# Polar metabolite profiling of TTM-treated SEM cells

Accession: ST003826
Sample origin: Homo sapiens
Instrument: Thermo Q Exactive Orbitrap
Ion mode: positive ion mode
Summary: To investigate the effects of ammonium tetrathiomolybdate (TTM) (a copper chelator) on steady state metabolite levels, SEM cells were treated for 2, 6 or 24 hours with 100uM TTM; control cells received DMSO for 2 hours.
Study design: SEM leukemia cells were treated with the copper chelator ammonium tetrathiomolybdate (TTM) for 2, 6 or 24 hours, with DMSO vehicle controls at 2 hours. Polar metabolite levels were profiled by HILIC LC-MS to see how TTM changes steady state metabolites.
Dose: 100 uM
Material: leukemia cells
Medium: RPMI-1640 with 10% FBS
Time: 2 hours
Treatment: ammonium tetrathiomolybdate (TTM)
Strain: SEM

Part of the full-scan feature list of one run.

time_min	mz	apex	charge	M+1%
5.30	114.111	1.4e5	-	-
5.30	830.908	1.3e5	-	-
5.30	310.093	1.2e5	-	-
5.32	157.098	9.6e5	-	-
5.32	234.098	7.8e5	-	-
5.32	466.909	6.5e5	-	-
5.32	300.108	3.6e5	-	-
5.32	474.011	3.1e5	-	-
5.32	85.029	2.9e5	-	-
5.32	216.098	2.8e5	-	-
5.32	817.935	2.5e5	-	-
5.32	313.144	2.3e5	-	-
5.32	160.074	2.2e5	-	-
5.32	205.105	2.2e5	-	-
5.32	135.102	1.7e5	-	-
5.32	233.114	1.6e5	-	-
5.32	260.124	1.6e5	-	-
5.32	228.099	1.4e5	-	-
5.32	191.082	1.4e5	-	-
5.32	846.906	1.2e5	-	-
5.32	149.060	1.2e5	-	-
5.34	289.092	4.3e5	-	-
5.34	301.104	3.2e5	-	-
5.34	140.035	2.7e5	-	-
5.34	144.077	2.3e5	-	-
5.34	289.137	2.2e5	-	-
5.34	170.118	1.9e5	-	-
5.34	208.061	1.7e5	-	-
5.34	188.056	1.6e5	-	-
5.34	154.087	1.4e5	-	-
5.34	90.092	1.3e5	-	-
5.35	452.930	2.6e5	-	-
5.35	140.107	2.4e5	-	-
5.35	156.139	1.7e5	-	-
5.35	278.248	1.3e5	-	-
5.37	438.380	1.9e5	-	-
5.37	358.114	1.7e5	-	-
5.37	227.140	1.6e5	-	-
5.37	175.080	1.5e5	-	-
5.37	361.367	1.2e5	-	-
5.39	334.114	2.8e5	-	-
5.39	242.114	2.4e5	-	-
5.39	235.075	2.1e5	-	-
5.39	205.091	1.8e5	-	-
5.39	130.087	1.7e5	-	-
5.39	131.163	1.7e5	-	-
5.39	812.980	1.7e5	-	-
5.39	123.081	1.5e5	-	-
5.39	166.072	1.5e5	-	-
5.39	343.114	1.5e5	-	-
5.39	226.119	1.4e5	-	-
5.39	126.075	1.3e5	-	-
5.39	210.101	1.3e5	-	-
5.41	203.056	6.3e5	-	-
5.41	150.055	4.4e5	-	-
5.41	249.109	3.5e5	-	-
5.41	328.103	2.6e5	-	-
5.41	569.962	2.3e5	-	-
5.41	251.096	2.0e5	-	-
5.41	289.104	1.5e5	-	-
5.41	307.103	1.5e5	-	-
5.41	108.045	1.5e5	-	-
5.41	208.082	1.4e5	-	-
5.41	331.114	1.0e5	-	-
5.43	815.939	9.6e5	-	-
5.43	202.072	6.1e5	-	-
5.43	254.066	5.9e5	-	-
5.43	112.051	4.3e5	-	-
5.43	185.045	2.3e5	-	-
5.43	236.056	1.6e5	-	-
5.43	287.088	1.4e5	-	-
5.43	348.130	1.0e5	-	-
5.45	257.114	7.8e5	-	-
5.45	335.107	2.1e5	-	-
5.45	663.455	1.7e5	-	-
5.45	362.109	1.4e5	-	-
5.45	274.275	1.3e5	-	-
5.45	364.125	1.3e5	-	-
5.45	177.096	1.2e5	-	-
5.47	142.087	2.1e5	-	-
5.47	240.051	1.4e5	-	-
5.47	163.076	1.1e5	-	-
5.49	192.078	1.4e5	-	-
5.49	124.063	1.3e5	-	-
5.49	448.364	1.3e5	-	-
5.49	360.130	1.2e5	-	-
5.51	118.082	4.9e5	-	-
5.51	215.067	1.8e5	-	-
5.53	118.092	4.0e5	-	-
5.53	153.103	1.8e5	-	-
5.53	253.082	1.6e5	-	-
5.53	360.093	1.5e5	-	-
5.53	134.107	1.4e5	-	-
5.55	528.076	1.8e5	-	-
5.55	194.092	1.8e5	-	-
5.55	91.107	1.3e5	-	-
5.55	512.417	1.3e5	-	-
5.55	139.114	1.2e5	-	-
5.57	118.083	6.1e5	-	-
5.57	132.107	1.8e5	-	-
5.57	372.130	1.2e5	-	-
5.57	336.130	1.2e5	-	-
5.57	115.076	1.1e5	-	-
5.59	232.101	9.7e5	-	-
5.59	413.023	1.6e5	-	-
5.59	208.082	1.4e5	-	-
5.59	177.066	1.4e5	-	-
5.59	336.312	1.1e5	-	-
5.59	80.050	9.4e4	-	-
5.60	150.077	4.2e5	-	-
5.60	119.084	3.7e5	-	-
5.60	295.212	2.4e5	-	-
5.60	468.391	1.3e5	-	-
5.60	408.369	1.3e5	-	-
5.60	358.369	1.1e5	-	-
5.62	177.143	1.9e5	-	-
5.62	347.146	1.8e5	-	-
5.64	172.061	6.3e5	-	-
5.64	257.096	1.4e5	-	-
5.64	240.143	1.3e5	-	-
5.64	181.061	9.3e4	-	-
5.66	124.063	1.5e5	-	-
5.66	449.338	1.3e5	-	-
5.66	118.096	1.2e5	-	-
5.68	118.092	3.1e5	-	-
5.68	118.080	2.2e5	-	-
5.68	190.050	1.8e5	-	-
5.68	233.102	1.4e5	-	-
5.68	133.099	1.3e5	-	-
5.68	181.098	1.2e5	-	-
5.70	247.075	1.6e5	-	-
5.70	345.088	1.3e5	-	-
5.70	242.078	1.2e5	-	-
5.70	272.113	9.9e4	-	-
5.70	191.082	9.9e4	-	-
5.72	220.082	6.0e5	-	-
5.72	247.093	1.5e5	-	-
5.72	182.045	1.0e5	-	-
5.74	116.071	3.6e5	-	-
5.74	131.082	3.2e5	-	-
5.74	132.066	2.2e5	-	-
5.74	186.089	1.9e5	-	-
5.74	186.197	1.2e5	-	-
5.74	424.109	1.1e5	-	-
5.74	326.254	1.1e5	-	-
5.76	120.061	2.5e5	-	-
5.76	166.072	1.1e5	-	-
5.78	434.936	9.6e5	-	-
5.78	281.114	4.5e5	-	-
5.78	395.996	2.2e5	-	-
5.78	278.248	1.2e5	-	-
5.78	403.306	1.1e5	-	-
5.80	134.076	1.9e5	-	-
5.80	343.114	1.4e5	-	-
5.80	498.029	1.3e5	-	-
5.80	155.046	1.3e5	-	-
5.80	263.124	9.1e4	-	-
5.82	263.103	4.7e5	-	-
5.82	318.138	2.1e5	-	-
5.82	326.125	9.3e4	-	-
5.83	278.105	5.3e5	-	-
5.83	152.071	1.2e5	-	-
5.83	75.100	8.7e4	-	-
5.85	118.066	1.6e5	-	-
5.85	107.066	1.2e5	-	-
5.85	285.081	1.1e5	-	-
5.87	90.066	9.7e5	-	-
5.87	155.054	8.9e5	-	-
5.87	109.064	6.8e5	-	-
5.87	173.056	4.4e5	-	-
5.87	325.121	3.4e5	-	-
5.87	137.046	2.1e5	-	-
5.87	166.108	1.7e5	-	-
5.87	253.119	1.7e5	-	-
5.87	182.093	1.6e5	-	-
5.87	292.115	1.5e5	-	-
5.87	339.118	1.4e5	-	-
5.87	277.201	1.2e5	-	-
5.89	155.069	5.0e5	-	-
5.89	237.197	4.4e5	-	-
5.89	198.044	3.1e5	-	-
5.89	462.363	3.0e5	-	-
5.89	104.053	2.6e5	-	-
5.89	260.094	1.9e5	-	-
5.89	631.054	1.5e5	-	-
5.89	160.097	1.4e5	-	-
5.89	155.076	1.2e5	-	-
5.89	218.114	1.2e5	-	-
5.91	129.105	4.0e5	-	-
5.91	183.113	1.4e5	-	-
5.91	452.396	1.1e5	-	-
5.91	184.080	9.2e4	-	-
5.93	133.032	8.2e5	-	-
5.93	200.104	2.9e5	-	-
5.93	231.109	2.4e5	-	-
5.93	146.061	1.4e5	-	-
5.93	300.202	1.1e5	-	-
5.95	120.062	3.4e5	-	-
5.95	168.158	2.5e5	-	-
5.95	277.137	1.6e5	-	-
5.95	379.995	1.2e5	-	-
5.95	343.114	1.2e5	-	-
5.95	846.907	1.2e5	-	-
5.95	171.186	1.0e5	-	-
5.95	116.144	1.0e5	-	-
5.95	272.125	9.4e4	-	-
5.97	452.930	1.8e5	-	-
5.97	203.116	1.7e5	-	-
5.97	140.045	1.7e5	-	-
5.97	136.062	1.6e5	-	-
5.97	293.196	1.4e5	-	-
5.97	474.011	1.3e5	-	-
5.97	240.143	1.2e5	-	-
5.97	163.076	1.1e5	-	-
5.97	318.100	1.0e5	-	-
5.97	193.144	9.9e4	-	-
5.99	247.110	8.4e5	-	-
5.99	466.909	5.4e5	-	-
5.99	229.099	5.0e5	-	-
5.99	158.068	4.9e5	-	-
5.99	721.509	3.9e5	-	-
5.99	172.072	2.6e5	-	-
5.99	679.979	2.2e5	-	-
5.99	451.938	2.1e5	-	-
5.99	242.103	2.1e5	-	-
5.99	335.107	1.5e5	-	-
5.99	546.007	1.4e5	-	-
5.99	146.062	1.4e5	-	-
5.99	109.102	1.4e5	-	-
5.99	199.181	1.3e5	-	-
5.99	383.219	1.3e5	-	-
5.99	127.051	1.3e5	-	-
5.99	158.084	1.1e5	-	-
5.99	445.384	1.1e5	-	-
6.01	204.100	4.9e5	-	-
6.01	237.087	2.8e5	-	-
6.01	180.033	2.7e5	-	-
6.01	278.124	1.7e5	-	-
6.01	211.089	1.2e5	-	-
6.03	123.081	8.7e4	-	-
6.05	203.093	4.9e5	-	-
6.05	120.070	3.9e5	-	-
6.05	577.008	1.7e5	-	-
6.05	185.165	1.7e5	-	-
6.05	224.077	1.4e5	-	-
6.05	536.167	1.4e5	-	-
6.05	512.417	1.2e5	-	-
6.05	203.088	1.0e5	-	-
6.05	228.233	9.6e4	-	-
6.06	307.077	2.0e5	-	-
6.06	172.109	1.4e5	-	-
6.06	155.107	1.2e5	-	-
6.06	124.063	1.1e5	-	-
6.08	203.094	4.2e5	-	-
6.08	120.061	3.9e5	-	-
6.08	468.391	1.3e5	-	-
6.08	570.459	1.2e5	-	-
6.08	272.186	1.2e5	-	-
6.08	400.245	1.2e5	-	-
6.08	261.117	9.8e4	-	-
6.10	74.060	8.1e5	-	-
6.10	286.140	4.2e5	-	-
6.10	349.142	3.6e5	-	-
6.10	122.070	3.5e5	-	-
6.10	170.118	2.5e5	-	-
6.10	218.176	1.7e5	-	-
6.10	384.296	1.3e5	-	-
6.10	378.970	1.1e5	-	-
6.10	220.130	1.0e5	-	-
6.10	380.119	9.9e4	-	-
6.10	169.170	8.8e4	-	-
6.12	246.113	2.4e5	-	-
6.12	263.070	1.9e5	-	-
6.12	526.433	1.5e5	-	-
6.12	120.085	1.1e5	-	-
6.12	100.076	1.1e5	-	-
6.14	182.191	2.6e5	-	-
6.14	134.118	2.0e5	-	-
6.14	101.071	1.8e5	-	-
6.14	247.167	1.4e5	-	-
6.14	166.050	9.7e4	-	-
6.16	159.069	1.8e5	-	-
6.16	216.098	1.7e5	-	-
6.16	643.083	1.5e5	-	-
6.16	240.098	1.4e5	-	-
6.16	408.369	1.4e5	-	-
6.16	277.201	9.3e4	-	-
6.18	102.059	4.3e5	-	-
6.18	120.062	2.9e5	-	-
6.18	116.144	1.4e5	-	-
6.18	285.072	1.1e5	-	-
6.18	79.029	9.0e4	-	-
6.20	816.934	6.7e5	-	-
6.20	576.006	5.8e5	-	-
6.20	236.113	2.7e5	-	-
6.20	435.940	1.8e5	-	-
6.20	498.029	1.2e5	-	-
6.20	333.335	1.0e5	-	-
6.22	159.071	2.7e5	-	-
6.22	135.102	1.6e5	-	-
6.22	172.097	9.0e4	-	-
6.24	103.052	2.5e5	-	-
6.24	141.072	2.4e5	-	-
6.24	141.060	1.9e5	-	-
6.26	160.074	2.9e5	-	-
6.26	142.063	2.2e5	-	-
6.26	164.082	1.4e5	-	-
6.26	368.265	1.2e5	-	-
6.26	869.947	1.1e5	-	-
6.26	211.181	1.0e5	-	-
6.26	185.073	9.5e4	-	-
6.26	163.076	8.9e4	-	-
6.28	557.995	1.2e5	-	-
6.30	102.059	3.6e5	-	-
6.30	602.003	2.3e5	-	-
6.30	302.017	1.6e5	-	-
6.30	496.940	1.4e5	-	-
6.30	218.086	1.2e5	-	-
6.30	358.369	1.0e5	-	-
6.30	458.309	9.8e4	-	-
6.31	277.112	1.9e5	-	-
6.31	159.086	1.0e5	-	-
6.33	102.060	1.5e5	-	-
6.33	150.055	1.2e5	-	-
6.33	365.208	1.0e5	-	-
6.35	123.092	8.8e4	-	-
6.37	852.891	2.8e5	1	41
6.37	235.081	1.5e5	-	-
6.37	830.909	1.4e5	-	-
6.37	436.933	1.3e5	-	-
6.37	242.078	1.2e5	-	-
6.37	198.088	9.3e4	-	-
6.37	569.962	8.9e4	-	-
6.43	247.129	4.7e5	-	-
6.45	244.093	3.3e5	-	-
6.45	181.029	1.5e5	-	-
6.45	211.108	1.4e5	-	-
6.47	513.087	9.1e5	1	25
6.47	836.917	7.8e5	1	39
6.47	455.034	4.1e5	-	-
6.47	178.123	3.5e5	-	-
6.47	440.944	1.9e5	-	-
6.47	413.143	1.6e5	-	-
6.47	290.135	1.2e5	-	-
6.47	128.144	1.2e5	-	-
6.49	461.360	9.7e5	-	-
6.49	630.051	5.3e5	1	25
6.49	281.114	1.1e5	-	-
6.49	154.134	9.8e4	-	-
6.49	292.084	9.6e4	-	-
6.49	326.254	9.3e4	-	-
6.53	145.072	9.8e5	-	-
6.53	250.052	2.8e5	-	-
6.53	365.998	2.3e5	-	-
6.53	263.158	1.8e5	-	-
6.53	408.115	1.7e5	-	-
6.53	116.046	1.3e5	-	-
6.55	284.125	9.5e5	-	-
6.55	262.129	7.9e5	-	-
6.55	227.087	7.7e5	-	-
6.55	140.127	7.6e5	-	-
6.55	271.093	7.3e5	-	-
6.55	130.050	6.2e5	-	-
6.55	355.115	5.1e5	-	-
6.55	289.056	4.8e5	-	-
6.55	286.104	4.8e5	-	-
6.55	211.072	3.5e5	-	-
6.55	281.077	2.9e5	-	-
6.55	273.072	2.1e5	-	-
6.55	270.061	2.1e5	-	-
6.55	134.082	2.0e5	-	-
6.55	295.093	1.9e5	-	-
6.55	380.120	1.8e5	-	-
6.55	311.038	1.8e5	-	-
6.55	217.071	1.7e5	-	-
6.55	348.093	1.5e5	-	-
6.55	297.060	1.5e5	-	-
6.55	164.092	1.4e5	-	-
6.55	244.101	1.2e5	-	-
6.55	372.093	1.2e5	-	-
6.57	180.066	9.8e5	-	-
6.57	214.083	4.5e5	-	-
6.57	257.077	4.1e5	-	-
6.57	172.025	4.1e5	-	-
6.57	275.077	3.1e5	-	-
6.57	337.054	3.0e5	-	-
6.57	316.114	2.7e5	-	-
6.57	268.093	1.7e5	-	-
6.57	342.083	1.5e5	-	-
6.57	243.061	1.5e5	-	-
6.57	208.082	1.4e5	-	-
6.57	434.131	1.4e5	-	-
6.57	138.019	1.3e5	-	-
6.57	389.186	1.3e5	-	-
6.57	402.104	1.3e5	-	-
6.57	303.072	1.1e5	-	-
6.57	177.066	1.1e5	-	-
6.57	208.181	9.3e4	-	-
6.58	267.098	3.7e5	-	-
6.58	168.012	2.0e5	-	-
